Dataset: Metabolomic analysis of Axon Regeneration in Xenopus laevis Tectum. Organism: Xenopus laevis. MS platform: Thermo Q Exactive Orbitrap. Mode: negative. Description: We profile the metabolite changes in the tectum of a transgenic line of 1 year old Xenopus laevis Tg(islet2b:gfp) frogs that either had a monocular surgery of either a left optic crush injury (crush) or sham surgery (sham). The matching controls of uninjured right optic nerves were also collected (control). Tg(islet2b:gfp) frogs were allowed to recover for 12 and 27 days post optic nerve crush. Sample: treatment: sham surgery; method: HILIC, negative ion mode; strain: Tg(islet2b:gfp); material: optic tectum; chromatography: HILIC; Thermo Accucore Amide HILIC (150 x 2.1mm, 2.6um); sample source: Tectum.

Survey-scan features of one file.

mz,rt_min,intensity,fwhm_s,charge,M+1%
176.836,1.53,7.1e3,18,-,-
177.844,1.53,7.0e3,8,-,-
161.849,1.53,6.8e3,4,-,-
225.827,1.53,6.7e3,17,-,-
179.841,1.53,6.7e3,5,-,-
248.922,1.53,6.6e3,4,-,-
311.169,1.53,6.5e3,14,1,23
231.932,1.53,6.5e3,10,-,-
325.185,1.53,6.3e3,16,-,-
143.864,1.53,5.9e3,8,-,-
145.949,1.53,5.8e3,10,-,-
244.897,1.53,5.7e3,14,-,-
231.943,1.53,5.6e3,6,-,-
196.947,1.53,5.5e3,8,-,-
199.886,1.53,5.0e3,4,-,-
259.878,1.53,4.7e3,4,-,-
149.912,1.53,4.5e3,20,-,-
237.090,1.53,4.2e3,3,-,-
160.022,1.53,4.1e3,8,-,-
265.951,1.53,3.9e3,13,-,-
133.991,1.53,3.9e3,23,-,-
206.921,1.53,3.9e3,9,-,-
170.883,1.53,3.8e3,5,-,-
186.905,1.53,3.7e3,13,-,-
121.943,1.53,3.5e3,24,-,-
249.892,1.53,3.4e3,16,-,-
252.916,1.53,3.3e3,5,-,-
277.821,1.53,3.3e3,13,-,-
111.019,1.53,3.1e3,9,-,-
103.919,1.53,3.0e3,12,-,-
186.001,1.56,1.4e4,18,-,-
159.869,1.58,6.8e3,4,-,-
221.800,1.60,3.4e4,12,-,-
197.803,1.60,2.0e4,13,-,-
173.084,1.60,4.8e3,9,-,-
178.977,1.63,5.6e4,6,-,-
84.989,1.63,6.3e3,4,-,-
148.952,1.63,4.6e3,12,-,-
159.869,1.69,6.1e3,7,-,-
226.824,1.74,5.9e4,7,-,-
129.975,1.74,3.5e4,6,-,-
212.884,1.74,3.4e4,7,-,-
82.971,1.74,2.6e4,5,-,-
128.959,1.74,2.1e4,5,-,-
180.972,1.74,2.1e4,10,-,-
124.983,1.74,2.0e4,6,-,-
441.682,1.74,9.2e3,6,-,-
439.685,1.74,9.2e3,6,-,-
316.948,1.74,8.4e3,9,-,-
105.959,1.74,7.8e3,17,-,-
203.844,1.74,6.8e3,4,-,-
443.679,1.74,6.2e3,6,-,-
325.185,1.74,6.1e3,9,-,-
264.935,1.74,5.8e3,8,-,-
177.844,1.74,5.6e3,6,-,-
144.894,1.74,5.5e3,24,-,-
196.947,1.74,5.3e3,5,-,-
186.864,1.74,4.8e3,9,-,-
145.949,1.74,4.8e3,9,-,-
389.121,1.74,4.5e3,18,-,-
82.953,1.74,4.3e3,14,-,-
157.862,1.74,4.2e3,4,-,-
232.859,1.74,4.1e3,7,-,-
265.951,1.74,3.3e3,8,-,-
212.979,1.76,5.9e4,22,-,-
165.000,1.76,5.5e4,18,-,-
255.822,1.76,2.8e4,6,-,-
157.872,1.76,2.7e4,8,-,-
257.819,1.76,2.7e4,7,-,-
139.001,1.76,2.4e4,8,-,-
114.016,1.76,2.2e4,7,-,-
138.859,1.76,2.1e4,7,-,-
157.870,1.76,1.5e4,14,-,-
199.800,1.76,1.2e4,9,-,-
259.816,1.76,9.3e3,4,-,-
159.878,1.76,9.2e3,5,-,-
173.084,1.76,6.7e3,9,-,-
161.875,1.76,5.8e3,7,-,-
161.849,1.76,4.4e3,8,-,-
181.837,1.76,4.4e3,9,-,-
215.868,1.76,3.7e3,9,-,-
309.959,1.76,3.1e3,6,-,-
211.831,1.76,3.0e3,24,-,-
353.076,1.77,3.3e3,10,-,-
136.861,1.81,5.5e4,23,-,-
212.884,1.81,3.6e4,3,-,-
196.811,1.81,3.3e4,4,-,-
157.872,1.81,2.9e4,13,-,-
68.994,1.81,2.5e4,17,-,-
190.928,1.81,2.4e4,3,-,-
186.897,1.81,2.4e4,4,-,-
123.901,1.81,2.0e4,10,-,-
227.794,1.81,1.9e4,4,-,-
207.918,1.81,1.6e4,4,-,-
157.870,1.81,1.5e4,15,-,-
244.807,1.81,1.4e4,4,-,-
276.868,1.81,1.2e4,4,-,-
197.889,1.81,1.2e4,8,-,-
273.827,1.81,1.2e4,31,-,-
242.899,1.81,1.0e4,5,-,-
